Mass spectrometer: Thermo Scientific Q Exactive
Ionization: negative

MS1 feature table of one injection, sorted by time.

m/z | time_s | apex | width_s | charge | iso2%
442.992 | 933 | 1.5e5 | 7 | - | -
375.179 | 933 | 1.4e5 | 3 | - | -
638.947 | 933 | 1.2e5 | 4 | - | -
117.001 | 933 | 1.2e5 | 7 | - | -
381.009 | 933 | 1.1e5 | 3 | - | -
215.015 | 933 | 1.1e5 | 5 | - | -
235.181 | 933 | 1.0e5 | 6 | - | -
96.977 | 933 | 9.5e4 | 2 | - | -
245.097 | 933 | 9.5e4 | 5 | - | -
158.989 | 933 | 8.9e4 | 5 | - | -
74.024 | 933 | 8.3e4 | 73 | - | -
258.047 | 933 | 7.1e4 | 8 | - | -
344.958 | 933 | 6.8e4 | 2 | - | -
493.985 | 933 | 4.1e4 | 5 | - | -
166.983 | 934 | 3.6e5 | 6 | - | -
196.994 | 934 | 3.4e5 | 7 | - | -
265.075 | 934 | 1.7e5 | 5 | - | -
352.213 | 934 | 1.4e5 | 3 | - | -
343.001 | 934 | 1.4e5 | 6 | - | -
227.005 | 934 | 1.3e5 | 5 | - | -
98.975 | 934 | 1.2e5 | 10 | - | -
76.970 | 934 | 1.1e5 | 9 | - | -
267.090 | 934 | 1.0e5 | 4 | - | -
196.073 | 934 | 7.3e4 | 74 | - | -
533.986 | 934 | 6.7e4 | 5 | - | -
346.011 | 934 | 6.5e4 | 6 | - | -
463.968 | 934 | 6.0e4 | 6 | - | -
114.936 | 935 | 3.4e5 | 4 | - | -
115.040 | 935 | 3.4e5 | 7 | - | -
140.992 | 935 | 2.3e5 | 5 | - | -
104.035 | 935 | 2.1e5 | 3 | - | -
258.986 | 935 | 1.4e5 | 14 | - | -
387.266 | 935 | 1.1e5 | 3 | - | -
141.047 | 935 | 9.5e4 | 3 | - | -
330.989 | 935 | 7.4e4 | 3 | - | -
168.066 | 935 | 6.5e4 | 5 | - | -
140.982 | 935 | 6.4e4 | 3 | - | -
138.987 | 935 | 6.2e4 | 3 | - | -
180.087 | 935 | 6.1e4 | 3 | - | -
136.051 | 935 | 6.1e4 | 6 | - | -
